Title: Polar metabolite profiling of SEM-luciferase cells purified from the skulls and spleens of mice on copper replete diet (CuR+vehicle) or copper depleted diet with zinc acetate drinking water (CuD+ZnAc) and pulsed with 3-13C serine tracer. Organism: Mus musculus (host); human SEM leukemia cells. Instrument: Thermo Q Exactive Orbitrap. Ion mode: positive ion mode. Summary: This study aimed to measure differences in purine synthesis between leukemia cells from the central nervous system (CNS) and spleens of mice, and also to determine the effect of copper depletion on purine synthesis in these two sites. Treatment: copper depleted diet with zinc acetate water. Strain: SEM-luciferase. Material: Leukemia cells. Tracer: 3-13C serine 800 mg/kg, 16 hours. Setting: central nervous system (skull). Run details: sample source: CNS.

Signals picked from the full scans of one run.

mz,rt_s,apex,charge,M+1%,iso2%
115.086,411,1.8e5,-,-,-
380.318,411,1.6e5,-,-,-
811.105,412,9.3e5,1,42,-
538.026,412,9.2e5,-,-,-
204.085,412,7.9e5,-,-,-
350.104,412,5.8e5,-,-,-
224.110,412,5.8e5,-,-,-
609.974,412,4.7e5,-,-,-
101.071,412,4.5e5,-,-,-
560.009,412,3.6e5,-,-,-
304.990,412,3.4e5,-,-,-
155.010,412,3.4e5,-,-,-
306.984,412,3.3e5,-,-,-
364.120,412,3.1e5,-,-,-
301.987,412,2.3e5,-,-,-
359.022,412,2.1e5,-,-,-
300.990,412,2.1e5,-,-,-
234.993,412,2.0e5,-,-,-
142.122,412,1.9e5,-,-,-
150.026,412,1.9e5,-,-,-
165.113,412,1.8e5,-,-,-
126.054,412,1.8e5,-,-,-
136.112,412,1.6e5,-,-,-
155.106,412,1.4e5,-,-,-
140.010,414,1.4e6,-,-,-
209.001,414,8.0e5,-,-,-
428.106,414,4.7e5,-,-,-
493.078,414,1.9e5,-,-,-
194.084,414,1.4e5,-,-,-
565.022,415,1.1e6,1,28,-
229.953,415,3.1e5,-,-,-
247.062,415,3.1e5,-,-,-
636.969,415,2.9e5,-,-,-
164.994,415,2.6e5,-,-,-
438.075,415,2.4e5,-,-,-
844.407,415,1.8e5,-,-,-
196.096,415,1.6e5,-,-,-
86.060,415,1.5e5,-,-,-
256.169,415,1.5e5,-,-,-
318.973,415,1.4e5,-,-,-
300.983,416,1.5e6,-,-,-
249.056,416,1.1e6,-,-,-
515.057,416,7.1e5,-,-,-
213.014,416,5.1e5,-,-,-
298.991,416,4.4e5,-,-,-
472.211,416,3.8e5,-,-,-
320.996,416,3.6e5,-,-,-
321.990,416,2.8e5,-,-,-
166.070,416,1.9e5,-,-,-
378.924,416,1.6e5,-,-,-
318.975,416,1.6e5,-,-,-
294.106,416,1.4e5,-,-,-
296.994,417,7.4e5,-,-,-
211.945,417,2.6e5,-,-,-
472.310,417,1.7e5,-,-,-
384.130,418,8.8e5,1,15,-
181.008,418,7.6e5,-,-,-
116.066,418,7.2e5,-,-,-
708.480,418,2.5e5,-,-,-
224.974,418,2.4e5,-,-,-
247.073,418,2.3e5,-,-,-
569.029,418,2.3e5,-,-,-
231.045,418,2.2e5,-,-,-
211.017,418,2.2e5,-,-,-
325.021,418,2.1e5,-,-,-
193.001,418,1.8e5,-,-,-
347.001,418,1.7e5,-,-,-
499.183,418,1.5e5,-,-,-
185.164,418,1.5e5,-,-,-
222.109,418,1.3e5,-,-,-
222.094,419,9.5e5,-,-,-
131.162,419,6.5e5,-,-,-
138.054,419,4.1e5,-,-,-
271.036,419,3.9e5,-,-,-
442.177,419,2.5e5,-,-,-
401.092,419,2.1e5,-,-,-
203.061,419,1.8e5,-,-,-
302.979,419,1.4e5,-,-,-
98.071,421,3.4e5,-,-,-
366.121,421,3.1e5,-,-,-
85.076,421,2.2e5,-,-,-
406.110,422,1.3e6,-,-,-
361.191,422,3.0e5,-,-,-
489.332,422,1.8e5,-,-,-
136.086,422,1.6e5,-,-,-
151.096,422,1.5e5,-,-,-
172.132,423,6.3e5,-,-,-
75.055,423,4.4e5,-,-,-
431.359,423,3.9e5,-,-,-
422.083,423,2.4e5,-,-,-
370.149,423,1.8e5,-,-,-
512.382,423,1.4e5,-,-,-
171.076,423,1.3e5,-,-,-
283.165,424,1.9e5,-,-,-
137.081,424,1.6e5,-,-,-
179.063,425,1.4e5,-,-,-
368.297,426,1.6e5,-,-,-
140.985,426,1.5e5,-,-,-
302.232,427,4.7e5,-,-,-
159.148,427,1.7e5,-,-,-
336.091,429,3.2e5,-,-,-
187.071,429,1.8e5,-,-,-
91.058,429,1.5e5,-,-,-
351.031,429,1.5e5,-,-,-
254.102,430,2.1e5,-,-,-
289.037,430,1.9e5,-,-,-
136.112,430,1.4e5,-,-,-
327.972,431,8.7e5,-,-,-
208.168,431,1.7e5,-,-,-
329.969,432,2.4e5,-,-,-
332.025,433,8.0e5,-,-,-
332.968,434,8.4e5,-,-,-
334.965,434,7.0e5,-,-,-
336.963,434,5.0e5,-,-,-
666.098,434,4.7e5,-,-,-
236.145,434,3.6e5,-,-,-
443.279,434,2.4e5,-,-,-
237.191,434,2.4e5,-,-,-
119.085,434,2.1e5,-,-,-
116.143,434,1.8e5,-,-,-
305.099,435,8.6e5,-,-,-
292.106,435,8.0e5,-,-,-
291.002,435,7.9e5,-,-,-
367.075,435,5.1e5,-,-,-
116.067,435,4.4e5,-,-,-
153.090,435,4.4e5,-,-,-
334.020,435,2.9e5,-,-,-
203.137,435,2.6e5,-,-,-
813.653,435,2.3e5,-,-,-
328.971,435,2.3e5,-,-,-
144.157,435,1.9e5,-,-,-
815.603,435,1.8e5,-,-,-
102.091,435,1.8e5,-,-,-
87.091,435,1.7e5,-,-,-
124.039,435,1.5e5,-,-,-
262.121,437,9.5e5,-,-,-
73.076,437,8.3e5,-,-,-
235.100,437,5.6e5,-,-,-
117.113,437,4.7e5,-,-,-
257.068,437,3.2e5,-,-,-
205.189,437,2.5e5,-,-,-
300.065,437,2.5e5,-,-,-
292.997,437,2.2e5,-,-,-
214.226,437,1.9e5,-,-,-
312.982,437,1.6e5,-,-,-
160.180,437,1.5e5,-,-,-
171.112,438,1.1e6,-,-,-
145.169,438,3.1e5,-,-,-
176.091,438,2.6e5,-,-,-
80.948,438,2.0e5,-,-,-
254.063,439,8.7e5,-,-,-
174.087,439,5.7e5,-,-,-
234.072,439,5.7e5,-,-,-
186.196,439,5.2e5,-,-,-
229.114,439,4.7e5,-,-,-
326.975,439,4.2e5,-,-,-
97.076,439,3.7e5,-,-,-
344.986,439,3.6e5,-,-,-
245.107,439,3.3e5,-,-,-
140.081,439,3.0e5,-,-,-
262.084,439,2.9e5,-,-,-
89.107,439,2.5e5,-,-,-
171.076,439,2.5e5,-,-,-
137.065,439,2.4e5,-,-,-
141.065,439,1.8e5,-,-,-
142.086,439,1.7e5,-,-,-
205.066,440,1.3e6,-,-,-
401.192,440,1.2e6,1,27,-
322.093,440,1.1e6,-,-,-
160.060,440,9.7e5,-,-,-
217.079,440,9.3e5,-,-,-
189.086,440,8.5e5,-,-,-
168.068,440,8.4e5,-,-,-
214.030,440,6.6e5,-,-,-
192.086,440,6.6e5,-,-,-
346.108,440,6.3e5,-,-,-
236.085,440,5.5e5,-,-,-
719.986,440,5.1e5,-,-,-
396.373,440,5.0e5,-,-,-
330.115,440,4.3e5,-,-,-
366.097,440,3.7e5,-,-,-
177.086,440,3.7e5,-,-,-
190.107,440,2.8e5,-,-,-
256.088,440,2.8e5,-,-,-
236.108,440,2.5e5,-,-,-
232.077,440,2.4e5,-,-,-
488.205,440,2.2e5,-,-,-
219.054,440,1.9e5,-,-,-
165.018,440,1.8e5,-,-,-
173.200,440,1.7e5,-,-,-
232.038,441,1.4e6,-,-,-
375.179,441,1.1e6,-,-,-
219.094,441,8.5e5,-,-,-
250.086,441,7.0e5,-,-,-
715.992,441,6.3e5,-,-,-
308.122,441,5.8e5,-,-,-
115.038,441,5.1e5,-,-,-
202.034,441,4.6e5,-,-,-
194.117,441,4.4e5,-,-,-
227.099,441,4.1e5,-,-,-
230.023,441,3.8e5,-,-,-
397.052,441,3.8e5,-,-,-
250.982,441,3.7e5,-,-,-
317.168,441,3.2e5,-,-,-
237.103,441,3.2e5,-,-,-
208.043,441,3.0e5,-,-,-
246.063,441,2.4e5,-,-,-
374.137,441,1.7e5,-,-,-
241.125,442,5.3e5,-,-,-
168.076,442,3.6e5,-,-,-
212.163,442,3.4e5,-,-,-
259.043,442,3.3e5,-,-,-
211.167,442,2.7e5,-,-,-
150.112,442,2.2e5,-,-,-
195.060,442,2.0e5,-,-,-
227.052,442,1.9e5,-,-,-
349.058,444,3.0e5,-,-,-
721.983,444,2.7e5,-,-,-
383.380,444,2.3e5,-,-,-
254.102,444,2.3e5,-,-,-
205.084,444,1.8e5,-,-,-
248.107,445,1.5e6,-,-,-
244.185,445,1.1e6,-,-,-
207.074,445,8.7e5,-,-,-
209.075,445,8.1e5,-,-,-
146.044,445,6.1e5,-,-,-
261.053,445,5.3e5,-,-,-
202.070,445,4.8e5,-,-,-
225.068,445,4.7e5,-,-,-
81.033,445,4.6e5,-,-,-
190.034,445,4.6e5,-,-,-
342.989,445,4.4e5,-,-,-
239.135,445,4.3e5,-,-,-
319.050,445,3.6e5,-,-,-
298.085,445,3.2e5,-,-,-
220.078,445,3.2e5,-,-,-
170.117,445,3.2e5,-,-,-
373.189,445,3.0e5,-,-,-
301.041,445,3.0e5,-,-,-
243.043,445,2.9e5,-,-,-
198.184,445,2.9e5,-,-,-
357.065,445,2.7e5,-,-,-
191.065,445,2.3e5,-,-,-
272.116,445,2.3e5,-,-,-
144.029,445,2.1e5,-,-,-
128.143,445,2.0e5,-,-,-
345.029,446,1.4e6,-,-,-
296.120,446,1.2e6,1,20,-
314.072,446,1.1e6,-,-,-
122.096,446,1.1e6,-,-,-
291.059,446,9.5e5,-,-,-
231.093,446,9.3e5,-,-,-
210.059,446,8.4e5,-,-,-
181.037,446,7.4e5,-,-,-
717.989,446,6.4e5,-,-,-
307.054,446,6.0e5,-,-,-
203.054,446,5.3e5,-,-,-
293.075,446,5.2e5,-,-,-
276.186,446,4.8e5,-,-,-
128.070,446,4.1e5,-,-,-
156.028,446,3.5e5,-,-,-
194.084,446,2.8e5,-,-,-
344.092,446,2.4e5,-,-,-
205.080,446,2.2e5,-,-,-
402.111,446,2.2e5,-,-,-
382.115,446,1.9e5,-,-,-
283.040,447,1.4e6,-,-,-
336.312,447,6.3e5,-,-,-
233.061,447,2.9e5,-,-,-
608.024,447,2.7e5,-,-,-
452.019,447,2.4e5,-,-,-
150.026,447,2.3e5,-,-,-
328.100,448,7.3e5,-,-,-
147.028,448,5.5e5,-,-,-
116.107,448,3.8e5,-,-,-
713.995,448,3.6e5,-,-,-
269.203,448,2.2e5,-,-,-
229.195,449,6.5e5,-,-,-
397.022,449,4.0e5,-,-,-
112.039,449,3.6e5,-,-,-
607.024,450,7.8e5,-,-,-
505.018,450,5.7e5,-,-,-
445.029,450,4.8e5,-,-,-
174.075,450,4.6e5,-,-,-
143.081,450,3.0e5,-,-,-
875.043,450,2.5e5,-,-,-
440.036,452,4.4e5,-,-,-
716.028,453,1.2e6,-,-,-
351.142,453,9.7e5,-,-,-
258.072,453,9.5e5,-,-,-
98.983,453,9.2e5,-,-,-
344.025,453,5.9e5,-,-,-
287.034,454,1.5e6,-,-,-
114.054,454,1.1e6,-,-,-
495.033,454,9.6e5,-,-,-
178.122,454,7.4e5,-,-,-
721.022,455,1.5e6,-,-,-
115.050,455,1.1e6,-,-,-
554.023,455,1.0e6,-,-,-
132.058,455,6.7e5,-,-,-
609.022,455,6.4e5,-,-,-
662.026,455,5.8e5,-,-,-
87.055,455,4.6e5,-,-,-
411.098,456,1.4e6,-,-,-
553.024,456,1.2e6,-,-,-
395.025,456,1.2e6,-,-,-
605.028,456,9.8e5,-,-,-
258.137,456,8.6e5,-,-,-
658.032,456,7.7e5,-,-,-
72.055,456,6.4e5,-,-,-
339.032,456,6.1e5,-,-,-
79.451,456,5.9e5,-,-,-
79.006,456,5.0e5,-,-,-
79.449,456,4.9e5,-,-,-
503.021,457,1.5e6,-,-,-
552.025,457,1.4e6,-,-,-
343.148,457,1.2e6,-,-,-
361.071,457,1.1e6,-,-,-
523.165,457,1.1e6,-,-,-
262.596,457,9.6e5,-,-,-
84.044,457,9.4e5,-,-,-
718.025,457,7.9e5,-,-,-
550.028,457,7.4e5,-,-,-
79.007,457,6.7e5,-,-,-
660.030,457,6.7e5,-,-,-
79.229,457,6.1e5,-,-,-
87.079,457,5.2e5,-,-,-
332.081,458,1.3e6,-,-,-
389.037,458,1.2e6,-,-,-
551.027,458,8.5e5,-,-,-
249.964,458,7.3e5,-,-,-
112.086,458,6.4e5,-,-,-
117.138,458,5.9e5,-,-,-
91.714,458,5.6e5,-,-,-
79.227,458,5.5e5,-,-,-
111.055,460,8.3e5,-,-,-
687.114,460,7.9e5,-,-,-
656.035,460,5.9e5,-,-,-
603.031,460,4.3e5,-,-,-
120.101,460,3.9e5,-,-,-
261.597,461,1.0e6,-,-,-
247.967,461,8.9e5,-,-,-
710.037,461,7.6e5,-,-,-
81.044,461,5.9e5,-,-,-
71.073,462,1.1e6,-,-,-
385.135,462,9.7e5,-,-,-
91.713,462,6.0e5,-,-,-
121.062,462,5.0e5,-,-,-
111.074,463,1.3e6,-,-,-
84.044,463,1.3e6,-,-,-
318.063,463,7.2e5,-,-,-
469.169,463,5.0e5,-,-,-
71.072,463,4.1e5,-,-,-
86.096,464,1.5e6,-,-,-
405.187,464,1.1e6,-,-,-
134.083,464,9.5e5,-,-,-
240.095,464,8.2e5,-,-,-
156.083,464,7.8e5,-,-,-
164.084,464,6.3e5,-,-,-
620.402,464,4.3e5,-,-,-
107.065,464,3.1e5,-,-,-
230.091,465,1.2e6,-,-,-
122.069,465,9.2e5,-,-,-
158.080,465,7.1e5,-,-,-
72.081,465,5.4e5,-,-,-
664.427,465,4.8e5,-,-,-
161.091,465,4.5e5,-,-,-
158.164,466,7.4e5,-,-,-
166.062,466,6.3e5,-,-,-
226.119,466,5.8e5,-,-,-
391.120,466,4.4e5,-,-,-
369.043,468,6.2e5,-,-,-
428.359,468,5.3e5,-,-,-
146.081,468,5.2e5,-,-,-
101.016,468,3.8e5,-,-,-
758.538,468,3.7e5,-,-,-
441.106,468,3.4e5,-,-,-
74.013,468,3.0e5,-,-,-
257.990,469,1.5e6,-,-,-
612.137,469,1.3e6,-,-,-
131.081,469,1.2e6,-,-,-
688.080,469,7.1e5,-,-,-
123.988,469,6.3e5,-,-,-
176.091,469,5.7e5,-,-,-
438.353,469,4.7e5,-,-,-
74.014,469,3.7e5,-,-,-
302.052,469,3.7e5,-,-,-
377.147,469,3.1e5,-,-,-
70.065,469,2.9e5,-,-,-
221.015,469,2.5e5,-,-,-
141.138,470,1.0e6,-,-,-
810.569,470,7.2e5,-,-,-
410.352,470,6.8e5,-,-,-
212.210,470,6.4e5,-,-,-
412.367,470,6.3e5,-,-,-
229.195,470,5.3e5,-,-,-
145.169,470,4.6e5,-,-,-
285.085,470,4.2e5,-,-,-
71.073,470,4.1e5,-,-,-
204.121,470,3.4e5,-,-,-
